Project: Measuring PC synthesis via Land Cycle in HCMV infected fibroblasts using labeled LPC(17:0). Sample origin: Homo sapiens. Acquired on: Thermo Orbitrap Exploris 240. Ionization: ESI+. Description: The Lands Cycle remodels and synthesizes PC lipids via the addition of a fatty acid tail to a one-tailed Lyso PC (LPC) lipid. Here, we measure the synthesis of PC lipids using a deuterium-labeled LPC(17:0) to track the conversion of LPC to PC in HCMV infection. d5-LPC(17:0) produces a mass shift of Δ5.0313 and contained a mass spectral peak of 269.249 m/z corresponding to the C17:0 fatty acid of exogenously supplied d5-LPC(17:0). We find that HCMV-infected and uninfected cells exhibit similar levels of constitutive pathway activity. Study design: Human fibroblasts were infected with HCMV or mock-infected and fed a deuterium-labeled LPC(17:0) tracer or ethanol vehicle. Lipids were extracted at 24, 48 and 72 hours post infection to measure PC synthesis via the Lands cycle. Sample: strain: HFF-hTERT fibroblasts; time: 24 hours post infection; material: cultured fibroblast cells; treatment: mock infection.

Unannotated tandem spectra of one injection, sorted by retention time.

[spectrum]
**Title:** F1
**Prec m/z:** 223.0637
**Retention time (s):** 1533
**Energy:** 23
[223.0633, 999]; [54.9879, 158]
[195.7655, 154]; [147.8084, 144]

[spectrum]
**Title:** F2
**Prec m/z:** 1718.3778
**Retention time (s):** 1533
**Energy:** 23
[202.0657, 999]; [519.3008, 667]
[655.5261, 618]; [288.1510, 591]
[770.4468, 586]; [638.8989, 585]
[346.0418, 560]; [251.7677, 549]

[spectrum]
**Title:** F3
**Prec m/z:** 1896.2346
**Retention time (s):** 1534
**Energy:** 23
[380.3635, 999]; [712.3289, 999]
[605.3514, 993]; [1207.5568, 978]
[360.9883, 977]; [335.6263, 973]
[794.6795, 934]; [1002.8695, 927]
[1182.9581, 921]; [1119.7567, 905]
[341.0190, 842]; [801.6763, 814]
[368.7739, 812]; [187.8234, 803]

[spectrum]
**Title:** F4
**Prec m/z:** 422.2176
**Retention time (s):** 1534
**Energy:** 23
[363.7881, 999]; [83.9012, 908]
[164.7941, 879]; [194.9536, 774]
[362.8664, 758]; [94.0103, 744]
[107.9532, 719]

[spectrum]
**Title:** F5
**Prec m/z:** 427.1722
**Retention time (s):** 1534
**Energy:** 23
[427.1729, 999]; [202.0891, 339]
[63.3239, 171]; [123.6791, 168]
[66.4534, 167]; [53.6294, 166]
[124.6978, 161]; [115.3006, 154]
[68.5678, 153]

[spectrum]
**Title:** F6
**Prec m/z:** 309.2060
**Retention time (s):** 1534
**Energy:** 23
[116.9654, 999]; [166.0646, 904]
[309.2102, 884]; [65.0677, 798]

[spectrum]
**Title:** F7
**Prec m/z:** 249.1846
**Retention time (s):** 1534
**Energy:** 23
[249.1845, 999]; [115.9723, 408]
[107.9079, 392]; [156.1266, 389]
[112.0084, 360]

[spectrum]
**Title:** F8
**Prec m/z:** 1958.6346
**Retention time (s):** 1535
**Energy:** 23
[250.5131, 999]; [759.9828, 835]
[1793.8053, 807]; [908.0809, 796]
[1222.3728, 786]; [175.8116, 778]
[444.7313, 775]; [644.1191, 758]
[1284.1875, 753]; [706.9854, 720]
[933.3395, 713]; [1487.0146, 713]
[1716.7527, 703]

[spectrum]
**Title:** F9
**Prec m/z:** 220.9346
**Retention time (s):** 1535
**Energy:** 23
[90.9767, 999]; [88.9783, 242]
[161.4751, 242]; [114.7705, 234]
[68.4651, 228]; [178.6188, 222]
[50.5140, 209]; [80.1456, 207]
[170.2755, 200]; [96.2370, 198]
[59.5212, 196]; [96.5722, 195]

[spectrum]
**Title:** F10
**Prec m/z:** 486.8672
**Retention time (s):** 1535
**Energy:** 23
[321.4119, 999]; [174.2219, 909]
[242.8631, 786]; [52.2225, 746]
[179.2530, 739]; [146.9915, 735]
[120.2898, 733]; [73.3536, 731]
[185.6129, 721]; [54.2147, 704]

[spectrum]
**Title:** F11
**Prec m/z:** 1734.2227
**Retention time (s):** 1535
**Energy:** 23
[202.0890, 999]; [1117.4192, 627]
[519.7544, 559]; [212.6186, 537]
[241.5562, 527]; [410.3296, 524]
[318.3767, 516]; [170.7090, 502]
[402.2474, 500]; [196.1625, 492]
[215.6770, 476]

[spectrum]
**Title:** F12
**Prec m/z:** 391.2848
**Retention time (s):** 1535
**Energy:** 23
[194.8537, 999]; [51.0093, 977]
[324.8061, 967]; [342.9509, 919]
[159.8974, 909]; [205.0610, 843]

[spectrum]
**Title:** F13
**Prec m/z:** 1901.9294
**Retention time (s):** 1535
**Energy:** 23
[202.0890, 999]; [582.0381, 590]
[1158.1919, 527]; [288.5007, 506]
[170.2530, 460]

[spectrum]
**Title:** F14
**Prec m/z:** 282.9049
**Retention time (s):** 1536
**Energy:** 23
[78.0991, 999]; [227.1118, 861]

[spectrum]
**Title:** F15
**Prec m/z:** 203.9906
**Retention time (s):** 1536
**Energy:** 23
[203.9906, 999]; [111.8611, 179]
[199.0117, 150]

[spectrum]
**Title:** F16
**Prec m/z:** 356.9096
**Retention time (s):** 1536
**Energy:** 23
[287.0067, 999]; [307.3219, 875]
[148.0355, 870]; [271.0401, 862]
[107.0533, 818]; [239.2331, 792]

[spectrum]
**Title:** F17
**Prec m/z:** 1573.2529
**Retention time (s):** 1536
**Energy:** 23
[321.7332, 999]; [1004.0472, 955]
[328.3238, 945]; [342.1655, 918]
[1070.1160, 914]; [315.2089, 897]
[309.9466, 877]; [456.1579, 846]
[281.7401, 819]

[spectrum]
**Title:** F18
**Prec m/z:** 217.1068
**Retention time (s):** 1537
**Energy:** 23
[217.1066, 999]; [155.0704, 417]
[202.0891, 406]; [97.9253, 226]
[158.8247, 204]

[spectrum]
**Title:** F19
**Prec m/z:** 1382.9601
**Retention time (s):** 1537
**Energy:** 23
[278.0087, 999]; [1151.2025, 988]
[217.8598, 961]; [501.6720, 959]
[792.5139, 936]

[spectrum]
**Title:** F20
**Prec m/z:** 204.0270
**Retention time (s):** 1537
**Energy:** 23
[204.0268, 999]; [173.9491, 158]
[198.2521, 151]; [154.1295, 138]

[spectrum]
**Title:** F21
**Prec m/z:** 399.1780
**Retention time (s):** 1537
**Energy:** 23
[399.1777, 999]; [315.7115, 28]
[60.0560, 25]; [86.9118, 25]
[72.0062, 25]; [74.1076, 23]

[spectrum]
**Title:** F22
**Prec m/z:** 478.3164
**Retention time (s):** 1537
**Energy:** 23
[202.0891, 999]; [200.0633, 694]
[146.9244, 542]; [149.8079, 531]
[411.7548, 498]

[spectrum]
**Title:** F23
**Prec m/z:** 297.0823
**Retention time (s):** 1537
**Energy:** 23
[50.6127, 999]; [97.6761, 887]
[68.3860, 873]; [199.4447, 849]
[261.6537, 817]; [109.8017, 802]
[130.6821, 784]; [67.2818, 749]
[52.9443, 735]; [127.4618, 728]
[130.5443, 708]

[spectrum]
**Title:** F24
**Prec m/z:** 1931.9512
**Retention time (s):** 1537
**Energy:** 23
[202.0890, 999]; [1731.5929, 616]
[923.6136, 606]; [403.9370, 567]
[194.1275, 540]; [291.3723, 529]
[156.3661, 508]; [169.4579, 494]
[870.3013, 492]; [510.1242, 484]
[163.2246, 472]

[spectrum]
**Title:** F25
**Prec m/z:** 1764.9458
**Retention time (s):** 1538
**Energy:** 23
[156.4363, 999]; [256.7712, 998]
[1585.3392, 981]; [637.8248, 967]
[201.3053, 936]; [865.5010, 933]
[515.0377, 923]

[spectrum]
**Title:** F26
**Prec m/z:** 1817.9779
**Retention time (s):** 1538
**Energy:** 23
[359.4253, 999]; [225.0429, 984]
[1114.7129, 919]; [410.9301, 812]
[225.0279, 802]; [226.5999, 797]
[198.7459, 790]; [229.9716, 786]
[650.5140, 765]; [183.2582, 748]
[199.1783, 733]; [181.6568, 644]

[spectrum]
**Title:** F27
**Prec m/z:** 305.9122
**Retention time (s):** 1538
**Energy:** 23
[202.0891, 999]; [202.0658, 941]
[161.1889, 519]; [220.1112, 502]
[66.9027, 499]

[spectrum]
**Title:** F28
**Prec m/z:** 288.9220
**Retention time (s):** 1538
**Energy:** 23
[220.9345, 999]; [90.9766, 735]
[188.0243, 227]

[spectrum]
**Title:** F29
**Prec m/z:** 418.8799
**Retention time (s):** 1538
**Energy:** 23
[202.0659, 999]; [128.5164, 644]
[66.2834, 637]; [405.5419, 610]
[304.5063, 548]; [92.4635, 489]

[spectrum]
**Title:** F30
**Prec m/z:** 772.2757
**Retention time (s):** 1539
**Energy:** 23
[202.0889, 999]; [80.9478, 786]
[748.5500, 598]; [321.9531, 565]
[225.0424, 550]; [595.9186, 550]
[369.1219, 548]; [222.1959, 545]
[155.1231, 544]; [730.8665, 538]
[221.1302, 534]; [232.8930, 531]

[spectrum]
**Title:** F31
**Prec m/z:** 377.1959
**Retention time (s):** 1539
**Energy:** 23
[87.1366, 999]; [94.2643, 993]
[190.8164, 927]; [159.2108, 923]
[125.6450, 881]; [72.9519, 870]
[141.6540, 826]

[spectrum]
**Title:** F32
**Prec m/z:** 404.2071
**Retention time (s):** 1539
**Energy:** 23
[202.0657, 999]; [121.0713, 537]
[229.0946, 476]; [86.0728, 399]

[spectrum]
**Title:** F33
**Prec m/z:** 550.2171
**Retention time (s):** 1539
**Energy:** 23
[202.0657, 999]; [449.9081, 614]
[61.9066, 600]; [125.1244, 564]
[326.3989, 556]; [271.7854, 546]
[222.8114, 541]; [94.9320, 539]
[68.8949, 535]; [76.8716, 519]
[97.9753, 501]

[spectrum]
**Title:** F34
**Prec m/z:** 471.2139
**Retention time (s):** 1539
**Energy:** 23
[471.2144, 999]; [202.0892, 441]
[395.4671, 237]; [291.7608, 212]
[225.9791, 211]; [381.0926, 209]
[397.9759, 200]

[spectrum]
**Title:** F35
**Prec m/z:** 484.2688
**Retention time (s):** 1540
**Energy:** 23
[484.2741, 999]; [202.0891, 815]
[173.2019, 491]; [111.9588, 466]

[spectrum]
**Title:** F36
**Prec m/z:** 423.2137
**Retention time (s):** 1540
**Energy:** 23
[423.2143, 999]; [196.9113, 86]
[353.1759, 81]; [257.9182, 80]
[334.3738, 76]; [83.0088, 76]
[99.0260, 73]; [122.9980, 72]
[196.0488, 70]

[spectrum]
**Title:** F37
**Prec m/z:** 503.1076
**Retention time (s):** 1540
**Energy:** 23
[299.0616, 999]; [415.0364, 660]
[149.0451, 292]; [281.0518, 244]
[359.0299, 238]

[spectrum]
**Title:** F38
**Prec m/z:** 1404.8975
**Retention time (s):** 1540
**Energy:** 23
[202.0889, 999]; [152.9430, 667]
[203.0714, 651]; [458.6892, 642]
[801.7057, 622]; [1097.1600, 608]
[572.9805, 608]; [870.5510, 599]
[283.7269, 575]

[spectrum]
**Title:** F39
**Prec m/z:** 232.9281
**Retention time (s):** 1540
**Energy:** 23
[128.1695, 999]; [111.0948, 904]

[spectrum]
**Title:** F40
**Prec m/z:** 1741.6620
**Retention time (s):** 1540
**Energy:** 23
[202.0890, 999]; [1700.8461, 932]
[669.9667, 750]; [491.4703, 711]
[482.3017, 672]; [1414.8065, 665]
[258.6271, 660]; [463.2728, 639]
[1208.5286, 582]

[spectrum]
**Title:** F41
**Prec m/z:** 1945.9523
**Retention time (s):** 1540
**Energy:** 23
[202.0656, 999]; [1354.1210, 600]
[393.0737, 596]; [479.2726, 556]
[310.9540, 543]; [515.0012, 518]
[284.0775, 509]; [267.5699, 507]
[567.6060, 506]; [562.4637, 490]

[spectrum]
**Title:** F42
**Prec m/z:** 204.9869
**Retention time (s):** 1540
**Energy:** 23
[204.9867, 999]; [202.0657, 174]
[88.9781, 172]; [88.0216, 94]
[82.9826, 86]

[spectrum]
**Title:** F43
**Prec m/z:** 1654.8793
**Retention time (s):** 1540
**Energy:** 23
[1632.5769, 999]; [791.3578, 938]
[270.2539, 883]; [396.2542, 876]
[231.1168, 853]; [1224.2681, 830]
[191.2644, 829]; [181.2945, 805]

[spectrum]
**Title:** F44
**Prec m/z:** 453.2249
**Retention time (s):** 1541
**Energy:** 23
[453.2243, 999]; [445.6871, 352]
[97.8665, 347]; [126.9045, 334]
[184.1475, 322]; [67.9399, 319]

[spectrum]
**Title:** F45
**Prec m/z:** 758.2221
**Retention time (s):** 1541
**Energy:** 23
[299.0616, 999]; [429.0888, 619]
[503.1073, 594]; [355.0699, 470]
[415.0360, 425]; [281.0508, 348]
[359.0280, 326]; [239.0952, 206]
[221.0844, 131]; [225.0431, 120]
[149.0451, 89]; [167.0554, 65]
[341.0191, 54]; [369.1229, 51]

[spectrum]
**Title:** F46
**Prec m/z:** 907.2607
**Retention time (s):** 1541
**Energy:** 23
[355.0697, 999]; [830.6166, 863]
[429.0880, 807]; [350.0770, 769]

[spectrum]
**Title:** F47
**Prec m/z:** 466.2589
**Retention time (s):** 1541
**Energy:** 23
[202.0656, 999]; [142.9472, 560]
[194.8774, 545]; [139.8614, 501]
[105.0607, 496]

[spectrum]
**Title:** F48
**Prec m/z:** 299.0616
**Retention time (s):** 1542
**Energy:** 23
[202.0655, 999]; [71.0380, 597]
[225.1273, 515]; [76.9262, 499]
[228.9902, 487]; [141.9924, 486]
[110.0977, 484]; [132.1679, 464]
[235.2381, 426]; [237.1953, 424]
[51.9121, 423]; [112.1233, 419]

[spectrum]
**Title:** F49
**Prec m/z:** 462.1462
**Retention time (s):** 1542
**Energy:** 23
[405.7297, 999]; [66.9177, 974]
[308.2890, 908]; [151.9384, 885]

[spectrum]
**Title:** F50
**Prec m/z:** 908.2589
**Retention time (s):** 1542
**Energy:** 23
[796.9172, 999]; [320.6876, 930]
[733.7307, 920]; [233.0739, 909]
[258.0787, 902]; [116.9746, 899]
[122.9553, 868]; [448.1467, 846]
[244.8549, 792]; [206.9277, 785]

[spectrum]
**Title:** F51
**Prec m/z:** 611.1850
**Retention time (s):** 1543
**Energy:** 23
[356.0711, 999]; [358.0695, 616]
[357.0676, 610]; [355.0702, 468]
[96.0268, 324]; [599.3044, 301]
[582.8729, 299]; [246.9270, 295]
[557.8872, 282]; [299.0587, 282]
[107.8765, 256]

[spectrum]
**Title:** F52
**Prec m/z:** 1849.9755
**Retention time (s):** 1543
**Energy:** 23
[202.0890, 999]; [1003.5541, 784]
[981.3195, 713]; [313.3661, 610]
[515.6280, 601]; [1005.4724, 589]
[588.3738, 577]; [175.9420, 568]
[659.1033, 563]; [178.1474, 537]
[968.8672, 516]

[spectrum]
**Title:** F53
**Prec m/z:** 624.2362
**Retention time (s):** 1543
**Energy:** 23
[525.4803, 999]; [94.9670, 908]
[421.0072, 903]; [78.9427, 843]
[415.3403, 840]; [154.0709, 836]
[509.5990, 828]; [104.1308, 814]

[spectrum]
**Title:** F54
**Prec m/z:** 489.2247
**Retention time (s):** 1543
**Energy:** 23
[489.2257, 999]; [202.0658, 153]
[81.8961, 85]; [91.0066, 78]
[428.4122, 73]

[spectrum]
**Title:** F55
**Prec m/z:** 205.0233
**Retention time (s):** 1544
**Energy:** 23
[205.0231, 999]; [51.9479, 112]
[76.0715, 101]

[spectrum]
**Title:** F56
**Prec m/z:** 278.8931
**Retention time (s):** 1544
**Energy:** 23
[128.0719, 999]; [60.0761, 998]
[226.8996, 947]; [62.9684, 919]
[52.9728, 917]; [142.8916, 902]
[62.0492, 788]

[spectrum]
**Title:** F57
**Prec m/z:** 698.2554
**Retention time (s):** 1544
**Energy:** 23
[239.0951, 999]; [295.1024, 822]
[369.1231, 665]; [461.2316, 461]
[229.9963, 442]; [651.6649, 441]
[324.8439, 413]; [425.4570, 399]
[103.8819, 379]; [211.8240, 359]
[93.0880, 350]

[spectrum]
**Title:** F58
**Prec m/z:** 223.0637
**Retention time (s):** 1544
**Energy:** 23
[223.0638, 999]; [66.0283, 153]
[84.0512, 137]; [98.1054, 136]
[175.2007, 124]

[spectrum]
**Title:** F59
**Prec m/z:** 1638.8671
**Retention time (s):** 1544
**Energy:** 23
[202.0889, 999]; [202.0660, 819]
[694.4683, 628]; [598.2591, 592]
[765.2368, 566]; [330.2675, 494]

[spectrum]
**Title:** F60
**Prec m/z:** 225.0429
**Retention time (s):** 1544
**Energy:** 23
[225.0430, 999]; [127.1004, 251]

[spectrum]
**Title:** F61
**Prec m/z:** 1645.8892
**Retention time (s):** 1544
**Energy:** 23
[202.0889, 999]; [971.1494, 626]
[168.1577, 583]; [726.6946, 565]
[238.3202, 552]; [281.7942, 529]
[173.0145, 520]

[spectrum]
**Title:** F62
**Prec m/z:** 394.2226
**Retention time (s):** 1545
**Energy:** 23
[155.1946, 999]; [166.0663, 921]
[389.0936, 863]; [111.9768, 816]
[63.0230, 773]

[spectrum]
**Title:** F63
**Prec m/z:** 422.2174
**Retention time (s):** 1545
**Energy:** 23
[92.0681, 999]; [83.0080, 959]
[136.8756, 954]; [219.2483, 947]
[385.6848, 840]

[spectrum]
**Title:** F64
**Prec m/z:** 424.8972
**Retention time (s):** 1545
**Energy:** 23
[382.4007, 999]; [366.1317, 998]
[119.9033, 956]; [155.1046, 912]
[175.9952, 880]; [293.1085, 859]
[182.0010, 857]; [141.0595, 809]

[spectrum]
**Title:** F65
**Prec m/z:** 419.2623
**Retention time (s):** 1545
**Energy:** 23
[388.4249, 999]; [248.0839, 791]
[93.0352, 775]; [248.8670, 765]

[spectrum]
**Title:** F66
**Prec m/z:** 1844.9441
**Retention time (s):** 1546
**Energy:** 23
[1244.4703, 999]; [174.0416, 959]
[448.3596, 957]; [1204.0756, 896]
[174.8447, 839]; [335.1713, 835]
[161.2569, 786]; [168.2879, 752]

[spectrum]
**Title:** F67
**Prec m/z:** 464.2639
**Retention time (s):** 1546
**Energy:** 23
[153.0003, 999]; [114.2501, 845]
[84.7024, 831]; [275.7623, 795]
[107.4125, 753]; [96.5945, 749]
[403.8007, 744]; [106.4475, 727]
[269.5403, 707]; [87.7368, 702]
[219.5898, 667]

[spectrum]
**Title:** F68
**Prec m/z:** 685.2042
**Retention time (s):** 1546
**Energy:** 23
[432.0874, 999]; [431.0877, 805]
[430.0884, 630]; [356.0724, 447]
[359.0281, 353]; [357.0683, 340]
[360.0281, 315]; [471.7204, 280]
[249.7743, 256]; [362.0253, 250]
[278.0234, 240]; [361.0244, 233]
[239.0945, 230]; [458.1378, 228]

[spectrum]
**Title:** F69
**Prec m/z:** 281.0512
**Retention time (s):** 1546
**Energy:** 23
[281.0516, 999]; [94.1296, 332]
[67.0168, 321]; [51.0371, 300]
[53.0732, 295]; [115.9049, 286]

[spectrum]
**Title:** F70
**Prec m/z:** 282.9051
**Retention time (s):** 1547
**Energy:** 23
[125.9958, 999]; [247.7562, 864]
[148.0533, 829]; [114.9299, 819]
[224.1835, 771]

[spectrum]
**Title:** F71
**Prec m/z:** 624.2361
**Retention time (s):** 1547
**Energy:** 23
[286.9880, 999]; [333.3338, 810]
[166.0072, 766]; [319.7475, 722]
[284.8868, 686]; [66.9836, 655]

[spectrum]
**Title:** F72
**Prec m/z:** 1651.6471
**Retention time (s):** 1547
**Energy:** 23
[202.0868, 999]; [575.0194, 962]
[604.2302, 928]; [226.0509, 861]
[178.1519, 857]; [734.4394, 832]
[181.3387, 829]; [160.1108, 799]
[171.0480, 775]

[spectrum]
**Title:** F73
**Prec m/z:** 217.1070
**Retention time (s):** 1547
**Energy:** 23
[217.1066, 999]; [155.0700, 364]
[51.0483, 167]

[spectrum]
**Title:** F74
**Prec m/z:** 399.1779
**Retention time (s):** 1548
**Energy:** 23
[399.1777, 999]; [202.0892, 62]
[52.9060, 42]; [143.0605, 36]
[279.8991, 35]; [194.2103, 33]
[218.0236, 31]; [341.7997, 30]
[88.0247, 30]

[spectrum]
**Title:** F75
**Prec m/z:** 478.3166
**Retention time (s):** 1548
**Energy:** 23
[202.0657, 999]; [59.0022, 578]
[207.2389, 511]; [73.0952, 493]
[238.2057, 481]

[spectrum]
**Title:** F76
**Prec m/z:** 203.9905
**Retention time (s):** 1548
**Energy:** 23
[203.9905, 999]; [87.9818, 140]
[63.0305, 135]; [128.0343, 127]
[81.9552, 126]

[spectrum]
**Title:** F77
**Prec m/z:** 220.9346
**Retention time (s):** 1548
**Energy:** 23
[90.9766, 999]; [202.0658, 322]
[86.9568, 223]; [128.1396, 214]
[188.0617, 195]; [135.0321, 186]
[65.0774, 175]

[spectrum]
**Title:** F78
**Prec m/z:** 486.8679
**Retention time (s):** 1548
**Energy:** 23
[298.8867, 999]; [284.2790, 936]
[260.0328, 881]; [103.9161, 859]
[72.0767, 842]; [434.8430, 822]
[60.9190, 809]; [473.1551, 799]
[66.0927, 780]

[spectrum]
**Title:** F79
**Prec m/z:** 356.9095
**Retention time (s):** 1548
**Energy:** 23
[194.1929, 999]; [287.0061, 992]
[164.0611, 965]; [74.0422, 835]

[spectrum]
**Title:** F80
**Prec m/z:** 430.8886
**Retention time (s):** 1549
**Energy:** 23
[361.0258, 999]; [340.6595, 539]
[151.1055, 481]; [134.1593, 446]
[200.0844, 430]; [111.0365, 392]
[127.1545, 384]

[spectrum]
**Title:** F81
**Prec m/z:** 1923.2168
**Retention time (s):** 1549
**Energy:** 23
[942.0098, 999]; [167.6770, 977]
[1515.0138, 902]; [807.9821, 900]
[1547.7948, 884]; [385.4246, 860]
[1737.7008, 853]; [1807.9468, 851]
[349.2520, 830]; [1369.9607, 821]
[557.0391, 782]; [205.6316, 780]
[193.6059, 769]

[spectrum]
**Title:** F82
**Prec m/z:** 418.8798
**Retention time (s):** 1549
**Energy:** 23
[202.0657, 999]; [259.0162, 678]
[350.8932, 632]; [284.9799, 598]
[345.1623, 568]; [94.0652, 562]
[93.0864, 561]; [395.0139, 552]
[348.3896, 550]; [97.9136, 542]

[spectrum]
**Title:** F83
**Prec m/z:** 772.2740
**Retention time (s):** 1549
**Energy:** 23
[202.0888, 999]; [427.7783, 593]
[598.5218, 591]; [372.9750, 583]
[144.8895, 582]; [738.6016, 566]
[304.9552, 560]; [131.1654, 544]
[240.0974, 539]; [81.9695, 538]
[280.8287, 526]; [85.9269, 521]

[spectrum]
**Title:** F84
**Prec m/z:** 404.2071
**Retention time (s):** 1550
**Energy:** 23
[97.8636, 999]; [93.0321, 953]
[243.9070, 851]; [288.9833, 834]
[236.2529, 793]

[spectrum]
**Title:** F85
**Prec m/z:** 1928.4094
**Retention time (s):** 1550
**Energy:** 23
[202.0890, 999]; [1213.1415, 566]
[829.7714, 508]; [229.0683, 456]
[150.7094, 454]; [152.1003, 440]

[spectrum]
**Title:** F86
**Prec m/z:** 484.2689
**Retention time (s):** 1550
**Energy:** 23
[484.2749, 999]; [420.0277, 419]
[441.0627, 386]; [247.1786, 377]
[339.8353, 365]; [182.1035, 361]

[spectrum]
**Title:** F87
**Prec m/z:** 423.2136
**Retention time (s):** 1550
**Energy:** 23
[423.2141, 999]; [233.7466, 76]
[164.0604, 64]; [103.9123, 64]

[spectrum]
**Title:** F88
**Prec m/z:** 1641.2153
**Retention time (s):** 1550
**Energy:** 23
[206.9366, 999]; [463.6610, 987]
[767.5038, 984]; [621.4738, 981]
[430.8368, 911]; [206.8564, 857]

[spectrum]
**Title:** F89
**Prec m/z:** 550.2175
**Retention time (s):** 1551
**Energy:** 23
[202.0891, 999]; [112.4368, 651]
[76.1962, 557]; [80.6382, 546]
[66.1710, 534]; [134.8128, 528]
[66.9017, 526]; [237.2849, 526]
[87.1692, 480]

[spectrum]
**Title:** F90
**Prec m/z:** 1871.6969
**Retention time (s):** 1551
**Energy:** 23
[531.4167, 999]; [693.7187, 932]
[1521.4048, 924]; [459.5940, 904]
[462.7739, 851]; [514.4881, 849]
[219.1663, 826]; [380.1023, 820]

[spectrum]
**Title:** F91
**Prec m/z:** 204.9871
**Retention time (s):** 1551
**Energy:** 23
[204.9870, 999]; [88.9784, 181]
[91.9295, 120]; [58.9693, 96]
